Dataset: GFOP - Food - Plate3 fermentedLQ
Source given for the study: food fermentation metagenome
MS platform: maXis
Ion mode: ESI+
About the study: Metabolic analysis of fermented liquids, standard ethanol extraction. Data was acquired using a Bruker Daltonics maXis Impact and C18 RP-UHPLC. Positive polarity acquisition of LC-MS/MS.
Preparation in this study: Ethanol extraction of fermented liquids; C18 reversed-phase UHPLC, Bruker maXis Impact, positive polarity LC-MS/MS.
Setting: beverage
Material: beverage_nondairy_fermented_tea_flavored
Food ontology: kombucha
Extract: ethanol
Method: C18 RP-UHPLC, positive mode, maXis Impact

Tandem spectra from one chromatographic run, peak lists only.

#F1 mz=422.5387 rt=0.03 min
#m/z, Rel. Int.
131.0002, 100
149.0126, 97
167.0223, 60
180.9888, 30

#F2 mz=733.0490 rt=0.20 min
#m/z, Rel. Int.
622.0298, 100
644.0131, 49
377.0175, 48
149.0126, 37
167.0214, 28
131.0018, 25
623.0308, 21
115.0359, 14
602.0266, 12
645.0163, 8

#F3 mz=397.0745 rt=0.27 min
#m/z, Rel. Int.
219.0271, 100
397.0747, 39
203.0520, 28
215.0541, 13
133.0511, 7
214.0667, 7
220.0540, 6
215.0154, 6
261.0403, 6
161.0290, 5

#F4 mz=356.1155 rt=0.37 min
#m/z, Rel. Int.
244.0701, 100
192.0468, 55
150.0364, 48
136.0207, 46
230.0555, 36
207.0515, 35
178.0318, 35
145.0254, 34
132.1018, 22
159.0413, 21

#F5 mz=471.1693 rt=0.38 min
#m/z, Rel. Int.
247.0789, 100
244.0704, 35
248.0823, 10
192.0470, 6
230.0549, 6
207.0521, 4
245.0719, 3
150.0363, 3
178.0316, 2

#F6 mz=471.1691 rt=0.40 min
#m/z, Rel. Int.
247.0789, 100
244.0704, 31
248.0822, 10
192.0470, 6
230.0547, 5
207.0518, 4
245.0715, 2
150.0368, 2

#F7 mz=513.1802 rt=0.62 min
#m/z, Rel. Int.
289.0893, 100
247.0781, 72
337.1039, 27
290.0927, 17
248.0817, 13
338.1075, 6
181.0695, 4
291.0919, 3
249.0849, 3

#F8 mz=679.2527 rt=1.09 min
#m/z, Rel. Int.
365.1371, 100
337.1049, 55
366.1398, 22
338.1099, 10
622.0282, 7
339.1093, 4
367.1427, 4
337.0507, 4

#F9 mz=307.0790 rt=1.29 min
#m/z, Rel. Int.
139.0393, 100
163.0387, 16
131.0009, 13
149.0123, 11
177.0530, 10
135.0446, 8
140.0416, 8
195.0680, 5
205.0422, 5
151.0375, 5

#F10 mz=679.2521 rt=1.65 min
#m/z, Rel. Int.
365.1362, 100
337.1054, 57
366.1398, 23
622.0286, 10
338.1106, 8
367.1385, 3

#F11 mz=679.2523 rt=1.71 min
#m/z, Rel. Int.
365.1352, 100
337.1043, 50
366.1398, 25
338.1048, 11
367.1424, 3
622.0295, 3

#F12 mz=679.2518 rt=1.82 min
#m/z, Rel. Int.
365.1355, 100
337.1044, 53
366.1392, 20
338.1082, 12
367.1397, 6
622.0249, 4

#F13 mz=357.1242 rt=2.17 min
#m/z, Rel. Int.
195.0877, 100
149.0120, 32
131.0019, 25
163.0367, 23
167.0225, 22
163.0746, 22
138.0680, 20
105.0339, 18
196.0891, 17
281.0842, 7

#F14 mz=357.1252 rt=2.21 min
#m/z, Rel. Int.
195.0882, 100
149.0124, 24
131.0019, 22
167.0224, 20
163.0398, 18
196.0907, 11
138.0667, 10
163.0742, 10
105.0340, 8
135.0437, 6

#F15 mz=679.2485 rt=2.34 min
#m/z, Rel. Int.
365.1355, 100
337.1046, 46
366.1418, 21
338.1068, 13
622.0323, 9
367.1407, 3

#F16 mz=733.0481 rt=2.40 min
#m/z, Rel. Int.
622.0278, 100
644.0085, 71
149.0116, 38
377.0164, 34
131.0003, 27
623.0290, 16
602.0233, 11
167.0214, 9
645.0135, 9
115.0343, 9

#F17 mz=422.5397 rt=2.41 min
#m/z, Rel. Int.
149.0122, 100
131.0011, 86
167.0222, 53
393.9668, 28
289.9496, 23

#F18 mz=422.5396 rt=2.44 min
#m/z, Rel. Int.
149.0134, 100
131.0025, 82
167.0233, 44
112.9903, 26
415.9714, 21
152.9958, 20

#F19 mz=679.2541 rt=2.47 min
#m/z, Rel. Int.
365.1371, 100
337.1058, 45
366.1385, 20
338.1089, 12
622.0346, 6
367.1438, 4

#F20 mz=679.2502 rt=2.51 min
#m/z, Rel. Int.
365.1362, 100
337.1049, 51
366.1406, 23
338.1072, 10
622.0386, 5
367.1404, 5

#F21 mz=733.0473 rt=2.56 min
#m/z, Rel. Int.
622.0302, 100
644.0090, 73
377.0179, 46
149.0114, 44
167.0237, 24
130.9949, 17
386.0253, 13
115.0339, 13
602.0217, 12
163.0408, 10

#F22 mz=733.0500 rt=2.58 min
#m/z, Rel. Int.
622.0281, 100
377.0198, 58
644.0114, 55
149.0131, 38
167.0230, 26
131.0024, 26
386.0210, 23
623.0323, 15
602.0110, 10
645.0231, 8

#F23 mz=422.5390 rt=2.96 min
#m/z, Rel. Int.
149.0114, 100
131.0002, 75
167.0228, 47
139.0392, 23
152.9992, 21

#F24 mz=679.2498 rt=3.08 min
#m/z, Rel. Int.
365.1362, 100
337.1042, 47
366.1400, 26
338.1091, 10
147.0449, 7
622.0280, 4
367.1479, 2
487.5542, 2

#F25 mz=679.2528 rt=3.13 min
#m/z, Rel. Int.
365.1371, 100
337.1049, 59
366.1409, 19
338.1086, 16
622.0314, 9
139.0387, 9
367.1426, 6
147.0446, 4

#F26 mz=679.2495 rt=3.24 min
#m/z, Rel. Int.
365.1353, 100
337.1046, 45
366.1374, 15
338.1077, 10
139.0406, 10
289.0738, 6
147.0424, 5
541.1074, 5
367.1470, 4
622.0228, 4

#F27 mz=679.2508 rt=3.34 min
#m/z, Rel. Int.
365.1361, 100
337.1053, 54
366.1398, 23
338.1073, 15
139.0385, 7
622.0287, 4
163.0290, 3
147.0436, 3

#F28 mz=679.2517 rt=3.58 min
#m/z, Rel. Int.
365.1361, 100
337.1064, 52
366.1374, 26
338.1053, 16
622.0374, 5
367.1446, 4
139.0405, 4

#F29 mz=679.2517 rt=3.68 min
#m/z, Rel. Int.
365.1343, 100
337.1038, 64
366.1387, 27
338.1079, 11
367.1431, 10
622.0269, 5
139.0413, 3
303.0450, 3

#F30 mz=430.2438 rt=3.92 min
#m/z, Rel. Int.
216.1236, 100
159.0634, 27
123.1156, 15
217.1244, 13
115.0389, 5
242.1388, 5
160.0699, 4
176.0948, 4
102.0923, 4

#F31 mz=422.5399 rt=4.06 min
#m/z, Rel. Int.
149.0125, 100
131.0006, 54
167.0249, 36
376.5225, 27
307.4951, 26
318.4947, 26
317.4940, 18

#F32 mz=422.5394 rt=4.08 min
#m/z, Rel. Int.
131.0010, 100
149.0125, 85
167.0215, 52
139.0347, 44

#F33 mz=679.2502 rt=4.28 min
#m/z, Rel. Int.
365.1365, 100
337.1055, 43
366.1414, 18
338.1099, 12
153.0162, 4
622.0308, 4
139.0371, 3
367.1418, 3

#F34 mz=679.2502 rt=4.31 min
#m/z, Rel. Int.
365.1371, 100
337.1040, 42
366.1397, 33
338.1090, 13
250.1073, 4
622.0334, 3
538.1780, 3

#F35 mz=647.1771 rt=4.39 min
#m/z, Rel. Int.
337.1048, 100
333.0625, 81
334.0652, 21
338.1076, 17
335.0627, 6

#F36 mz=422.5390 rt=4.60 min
#m/z, Rel. Int.
149.0135, 100
131.0016, 95
167.0256, 42
150.0179, 25
413.9813, 24
333.9495, 20
180.9856, 20

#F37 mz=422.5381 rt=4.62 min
#m/z, Rel. Int.
149.0132, 100
131.0031, 47
167.0255, 22
393.9692, 18
58.9641, 12
139.0391, 12

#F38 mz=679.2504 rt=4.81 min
#m/z, Rel. Int.
365.1357, 100
337.1056, 57
366.1391, 17
338.1099, 14
622.0351, 3
139.0412, 2

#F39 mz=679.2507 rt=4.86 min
#m/z, Rel. Int.
365.1370, 100
337.1039, 51
366.1376, 22
338.1091, 8

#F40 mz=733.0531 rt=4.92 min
#m/z, Rel. Int.
622.0278, 100
149.0108, 36
644.0139, 30
167.0227, 29
131.0024, 22
377.0148, 17
623.0370, 15
602.0232, 13
115.0364, 10
153.0180, 6

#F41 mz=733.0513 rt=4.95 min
#m/z, Rel. Int.
622.0303, 100
149.0115, 60
377.0135, 45
644.0120, 41
131.0015, 37
623.0250, 17
167.0210, 13
602.0189, 12
115.0390, 12

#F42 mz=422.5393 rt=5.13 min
#m/z, Rel. Int.
149.0123, 100
131.0018, 65
167.0242, 25
112.9905, 20
393.9699, 20
180.9915, 15
132.0075, 13
373.9522, 13
285.0673, 12
215.0211, 11

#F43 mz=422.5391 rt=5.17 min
#m/z, Rel. Int.
131.0022, 100
149.0133, 78
167.0229, 34
413.9751, 20
377.0161, 15
223.0532, 13
308.9932, 13

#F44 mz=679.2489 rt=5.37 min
#m/z, Rel. Int.
365.1364, 100
337.1061, 43
366.1397, 21
338.1079, 13
367.1363, 3
365.0717, 3

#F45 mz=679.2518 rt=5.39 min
#m/z, Rel. Int.
365.1369, 100
337.1036, 51
366.1385, 29
338.1092, 13
367.1422, 3
622.0166, 3
365.0704, 3

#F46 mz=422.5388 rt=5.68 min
#m/z, Rel. Int.
149.0125, 100
131.0016, 97
167.0239, 38
393.9714, 20
112.9899, 11
377.0186, 11
98.9764, 10
331.9541, 10

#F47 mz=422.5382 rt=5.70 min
#m/z, Rel. Int.
149.0133, 100
131.0024, 81
167.0237, 42
180.9840, 17
58.9638, 14
308.9959, 11
393.9764, 10

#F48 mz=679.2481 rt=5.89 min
#m/z, Rel. Int.
365.1367, 100
337.1048, 59
366.1408, 26
338.1082, 12
622.0356, 5
367.1440, 4

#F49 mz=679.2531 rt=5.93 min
#m/z, Rel. Int.
365.1363, 100
337.1044, 54
366.1406, 28
338.1041, 9
367.1427, 4
622.0291, 4
151.0060, 2

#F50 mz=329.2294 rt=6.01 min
#m/z, Rel. Int.
149.0595, 100
105.0343, 34
329.2332, 14
150.0641, 5
130.9983, 4

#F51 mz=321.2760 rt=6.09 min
#m/z, Rel. Int.
209.1512, 100
321.2803, 15
210.1524, 13
131.0009, 6
149.0131, 5
139.0726, 5
127.0731, 3

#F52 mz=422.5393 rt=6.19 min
#m/z, Rel. Int.
131.0019, 100
149.0133, 89
167.0224, 45
180.9898, 29
112.9908, 21
116.9869, 20

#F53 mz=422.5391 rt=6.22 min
#m/z, Rel. Int.
131.0020, 100
149.0130, 98
167.0220, 31
393.9729, 19
162.9783, 19
98.9788, 17
116.9865, 10
180.9895, 10

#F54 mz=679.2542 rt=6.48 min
#m/z, Rel. Int.
365.1357, 100
337.1053, 58
366.1425, 21
338.1096, 8
365.2004, 3
622.0374, 3
367.1432, 2

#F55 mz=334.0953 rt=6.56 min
#m/z, Rel. Int.
149.0600, 100
105.0339, 28
150.0616, 9
151.0096, 4
131.0009, 3
179.0018, 3
167.0243, 2
149.0129, 2
106.0383, 2

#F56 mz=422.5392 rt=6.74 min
#m/z, Rel. Int.
149.0112, 100
131.0027, 75
331.9498, 19
167.0214, 18
152.9936, 16
112.9917, 15
377.0150, 12
415.9744, 12

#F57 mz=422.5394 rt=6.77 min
#m/z, Rel. Int.
149.0141, 100
131.0020, 95
167.0241, 52
393.9604, 14
415.9753, 14

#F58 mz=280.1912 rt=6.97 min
#m/z, Rel. Int.
224.1278, 100
280.1917, 78
225.1343, 23
195.0874, 19
150.0931, 12
152.1061, 9
105.0337, 7
149.0096, 5
109.1015, 5
165.0940, 5

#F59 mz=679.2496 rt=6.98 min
#m/z, Rel. Int.
365.1361, 100
337.1040, 55
366.1403, 30
338.1071, 8
367.1445, 4
339.1133, 3
622.0181, 2

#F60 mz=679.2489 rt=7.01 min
#m/z, Rel. Int.
365.1359, 100
337.1039, 48
366.1385, 21
338.1049, 9
337.0544, 3
622.0364, 3

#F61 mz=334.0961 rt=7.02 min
#m/z, Rel. Int.
149.0592, 100
105.0344, 23
150.0652, 13
131.0017, 5
106.0392, 4
167.0224, 4
149.0114, 4
151.0054, 3
197.0074, 3
215.0244, 2

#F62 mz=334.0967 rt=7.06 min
#m/z, Rel. Int.
149.0600, 100
105.0346, 41
150.0625, 18
149.0142, 5
151.0075, 5
179.0014, 5
131.0012, 5
167.0120, 4

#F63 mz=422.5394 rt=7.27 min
#m/z, Rel. Int.
149.0124, 100
131.0004, 66
167.0233, 32
289.9466, 13
180.9903, 12

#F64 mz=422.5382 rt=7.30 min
#m/z, Rel. Int.
131.0024, 100
149.0111, 100
321.1435, 34
167.0229, 26
395.9640, 16
112.9939, 15
223.0532, 14

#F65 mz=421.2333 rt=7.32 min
#m/z, Rel. Int.
421.2300, 100
419.1804, 69
321.1452, 65
131.0024, 45
146.9807, 43
149.0121, 35
221.0537, 23
167.0228, 19
322.1401, 11
112.9918, 8

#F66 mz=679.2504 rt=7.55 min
#m/z, Rel. Int.
365.1362, 100
337.1045, 45
366.1392, 22
338.1066, 9
337.0513, 4

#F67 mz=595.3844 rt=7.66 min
#m/z, Rel. Int.
595.3814, 100
131.0005, 3

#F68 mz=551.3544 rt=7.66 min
#m/z, Rel. Int.
551.3549, 100
151.0065, 4

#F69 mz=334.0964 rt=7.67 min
#m/z, Rel. Int.
149.0598, 100
105.0328, 27
215.0200, 7
179.0006, 5
106.0362, 5
151.0111, 5
150.0660, 4
241.2741, 4
263.0127, 4
149.0105, 4

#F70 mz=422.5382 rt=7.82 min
#m/z, Rel. Int.
149.0099, 100
131.0009, 83
297.4863, 37
167.0238, 35
327.4996, 30
298.4893, 29
286.4899, 23

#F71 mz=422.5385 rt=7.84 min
#m/z, Rel. Int.
149.0139, 100
131.0018, 69
180.9908, 46
167.0183, 27
98.9745, 26

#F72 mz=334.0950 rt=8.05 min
#m/z, Rel. Int.
149.0594, 100
105.0334, 15
150.0623, 10
215.0247, 6
149.0135, 4

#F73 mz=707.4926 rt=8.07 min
#m/z, Rel. Int.
707.4927, 100
365.1330, 23
366.1369, 5
337.1123, 2

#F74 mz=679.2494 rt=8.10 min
#m/z, Rel. Int.
365.1362, 100
337.1049, 59
366.1397, 32
338.1072, 12

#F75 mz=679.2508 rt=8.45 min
#m/z, Rel. Int.
365.1369, 100
337.1041, 56
677.4816, 51
366.1396, 19
338.1074, 15
367.1458, 4
337.0131, 2

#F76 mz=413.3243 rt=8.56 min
#m/z, Rel. Int.
413.3243, 100
410.4679, 11
411.4783, 4

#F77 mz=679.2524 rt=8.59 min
#m/z, Rel. Int.
365.1364, 100
337.1038, 43
366.1396, 22
338.1086, 12
339.1117, 3

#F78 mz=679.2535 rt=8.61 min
#m/z, Rel. Int.
365.1366, 100
337.1044, 62
366.1383, 22
338.1072, 11
339.1101, 3

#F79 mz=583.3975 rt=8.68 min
#m/z, Rel. Int.
583.3928, 100
558.0105, 4
563.3738, 3

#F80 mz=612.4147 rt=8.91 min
#m/z, Rel. Int.
612.4158, 100
337.1050, 8

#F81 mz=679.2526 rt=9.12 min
#m/z, Rel. Int.
365.1363, 100
337.1052, 48
366.1402, 20
338.1063, 9
367.1453, 4
339.1127, 3

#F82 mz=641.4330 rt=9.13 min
#m/z, Rel. Int.
641.4341, 100
337.1094, 5

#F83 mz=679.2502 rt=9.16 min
#m/z, Rel. Int.
365.1366, 100
337.1050, 48
366.1368, 22
338.1068, 7
367.1416, 4

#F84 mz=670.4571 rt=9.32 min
#m/z, Rel. Int.
670.4556, 100
447.3015, 5
337.1026, 4

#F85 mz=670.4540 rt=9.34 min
#m/z, Rel. Int.
670.4551, 100
337.1037, 7
667.4021, 5
365.1262, 4
447.2931, 3

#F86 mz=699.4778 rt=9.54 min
#m/z, Rel. Int.
699.4782, 100
337.1010, 11
203.0512, 10
389.2495, 5

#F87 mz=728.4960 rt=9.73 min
#m/z, Rel. Int.
728.4957, 100
337.1055, 9
563.3768, 5

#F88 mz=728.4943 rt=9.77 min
#m/z, Rel. Int.
337.1063, 100
728.4953, 24
338.1088, 14
413.2609, 4
339.1111, 3
184.8661, 2

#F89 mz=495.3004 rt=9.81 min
#m/z, Rel. Int.
495.3001, 100
494.5648, 34
495.5729, 17

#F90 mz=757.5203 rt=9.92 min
#m/z, Rel. Int.
757.5198, 100
337.1058, 9
755.4492, 6
563.3738, 5
389.2530, 3

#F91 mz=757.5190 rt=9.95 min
#m/z, Rel. Int.
757.5192, 100
337.1008, 9
755.4473, 6
117.0913, 4
563.3826, 3

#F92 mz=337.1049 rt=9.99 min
#m/z, Rel. Int.
337.1046, 100
88.0770, 35
130.1245, 4

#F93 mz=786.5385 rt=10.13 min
#m/z, Rel. Int.
786.5374, 100
365.1356, 14
337.1021, 11
184.0732, 10
505.3359, 5
563.3651, 4
447.2916, 3

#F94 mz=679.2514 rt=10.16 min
#m/z, Rel. Int.
365.1357, 100
337.1052, 55
366.1408, 18
338.1095, 11

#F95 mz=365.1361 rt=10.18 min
#m/z, Rel. Int.
365.1362, 100
284.2938, 11

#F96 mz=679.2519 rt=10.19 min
#m/z, Rel. Int.
365.1362, 100
337.1047, 40
366.1398, 26
338.1080, 8
677.3967, 3
367.1488, 2

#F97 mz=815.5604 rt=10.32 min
#m/z, Rel. Int.
815.5599, 100
337.1051, 70
338.1089, 14
184.0726, 6
563.3800, 4
117.0908, 4
621.4210, 4
813.7024, 4
505.3388, 3
680.4641, 3

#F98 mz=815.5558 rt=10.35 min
#m/z, Rel. Int.
815.5563, 100
337.1023, 19
505.3343, 5
338.1109, 5
737.5048, 4
157.1052, 4
365.1342, 3
447.2890, 3

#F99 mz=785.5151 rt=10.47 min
#m/z, Rel. Int.
785.5151, 100
337.0990, 20
417.2504, 7
184.0745, 7
533.3352, 5
365.1342, 4

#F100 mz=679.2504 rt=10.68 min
#m/z, Rel. Int.
365.1362, 100
337.1053, 60
366.1392, 27
338.1094, 10
677.4234, 3
367.1415, 3
339.1092, 2

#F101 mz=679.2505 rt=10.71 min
#m/z, Rel. Int.
365.1357, 100
337.1036, 47
366.1377, 24
338.1066, 13
367.1430, 3

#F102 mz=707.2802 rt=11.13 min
#m/z, Rel. Int.
365.1357, 100
366.1388, 22
203.0552, 12
190.9014, 6
337.1031, 4

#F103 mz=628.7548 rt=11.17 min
#m/z, Rel. Int.
628.7604, 100
337.1084, 11
313.1962, 7
365.1332, 6

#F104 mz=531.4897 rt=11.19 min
#m/z, Rel. Int.
531.4819, 100
203.0525, 10
381.7957, 9
471.7896, 8
426.7972, 6
363.7939, 6
190.9049, 5

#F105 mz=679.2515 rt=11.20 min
#m/z, Rel. Int.
365.1359, 100
337.1046, 51
366.1400, 19
338.1093, 12
366.0727, 3
367.1429, 2
677.4103, 2

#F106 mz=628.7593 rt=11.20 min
#m/z, Rel. Int.
628.7591, 100
438.2840, 10
337.1094, 8
505.3318, 7
621.4076, 6
389.2464, 6

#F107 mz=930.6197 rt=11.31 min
#m/z, Rel. Int.
930.6154, 100
649.4048, 4
533.3323, 4
823.5471, 4
337.1107, 3
591.3740, 3
928.1398, 3
707.4739, 3
99.0793, 3
475.2802, 3

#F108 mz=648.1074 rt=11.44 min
#m/z, Rel. Int.
337.1047, 100
648.1075, 19
338.1082, 18

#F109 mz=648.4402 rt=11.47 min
#m/z, Rel. Int.
337.1047, 100
648.4406, 20
338.1075, 11

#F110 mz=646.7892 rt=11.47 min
#m/z, Rel. Int.
337.1047, 100
338.1065, 7

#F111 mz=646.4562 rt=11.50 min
#m/z, Rel. Int.
337.1029, 100
632.0844, 4
338.1109, 4
365.1339, 3
632.4336, 2
632.7491, 2
467.3100, 2
438.2850, 2

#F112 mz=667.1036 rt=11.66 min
#m/z, Rel. Int.
667.1046, 100
337.1075, 18
365.1375, 10
651.4306, 9
409.2623, 5

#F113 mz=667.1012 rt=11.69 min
#m/z, Rel. Int.
667.1013, 100
365.1383, 10
651.7635, 9
337.1018, 8
423.2660, 5
424.2785, 5
87.0458, 4
467.3064, 4
447.2989, 4
233.1781, 4

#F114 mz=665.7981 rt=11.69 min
#m/z, Rel. Int.
651.7690, 100
337.1067, 82
651.4402, 75
365.1398, 67
663.4718, 60
533.3278, 53
591.3799, 48
652.4348, 48

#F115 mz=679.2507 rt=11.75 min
#m/z, Rel. Int.
365.1348, 100
337.1053, 48
366.1385, 23
338.1081, 11
367.1394, 3
677.4047, 2

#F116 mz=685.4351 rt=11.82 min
#m/z, Rel. Int.
685.4357, 100

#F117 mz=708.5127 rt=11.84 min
#m/z, Rel. Int.
365.1369, 100
663.4513, 40
607.3895, 32
551.3286, 30
495.2632, 18
608.3938, 17
664.4567, 15
552.3259, 12
366.1374, 11
337.1050, 8

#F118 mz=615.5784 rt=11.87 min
#m/z, Rel. Int.
615.5807, 100
337.1029, 5
